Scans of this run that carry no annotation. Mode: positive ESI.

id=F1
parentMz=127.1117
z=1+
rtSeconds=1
# mz|intensity %
109.0286|2
109.0650|17
109.1014|100
127.1118|24

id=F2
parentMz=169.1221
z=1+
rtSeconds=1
# mz|intensity %
105.0703|4
107.0858|100
109.0650|10
109.1013|29
111.0805|7
123.0804|8
123.1169|30
127.0388|12
133.1011|13
141.0544|6
151.0759|3
151.1115|42
169.1218|15

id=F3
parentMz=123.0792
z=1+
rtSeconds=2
# mz|intensity %
105.0337|100
108.0574|5
123.0801|88

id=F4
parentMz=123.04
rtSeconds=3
# mz|intensity %
105.0338|100
105.0449|13
105.0703|3
108.0571|4

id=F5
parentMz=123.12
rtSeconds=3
# mz|intensity %
105.0338|65
121.1008|3
123.1169|100

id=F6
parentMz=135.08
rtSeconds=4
# mz|intensity %
105.0701|8
107.0494|38
107.0858|100
109.0651|2
117.0699|7
119.0857|9
135.0802|36

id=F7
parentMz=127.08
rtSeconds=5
# mz|intensity %
109.0282|3
109.0650|22
109.1014|100

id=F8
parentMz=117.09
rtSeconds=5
# mz|intensity %
103.5389|13
115.0544|81
117.0911|100

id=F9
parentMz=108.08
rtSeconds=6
# mz|intensity %
106.0733|5
108.0811|100

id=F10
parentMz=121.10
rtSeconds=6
# mz|intensity %
103.0543|39
105.0450|5
105.0702|50
119.0853|5
121.1011|100

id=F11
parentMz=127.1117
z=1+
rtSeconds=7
# mz|intensity %
109.0287|5
109.0652|17
109.1014|100
127.1118|20

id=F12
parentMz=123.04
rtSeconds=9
# mz|intensity %
105.0338|100
105.0702|6

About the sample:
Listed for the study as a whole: Homo sapiens, Felis catus
Instrument: qExactive
Study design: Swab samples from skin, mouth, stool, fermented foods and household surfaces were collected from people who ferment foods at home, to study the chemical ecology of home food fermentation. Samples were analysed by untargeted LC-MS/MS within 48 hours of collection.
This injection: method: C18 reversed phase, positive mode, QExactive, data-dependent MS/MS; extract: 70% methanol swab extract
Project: Fermentation Festival Samples GNPS
Keywords: Fermentation
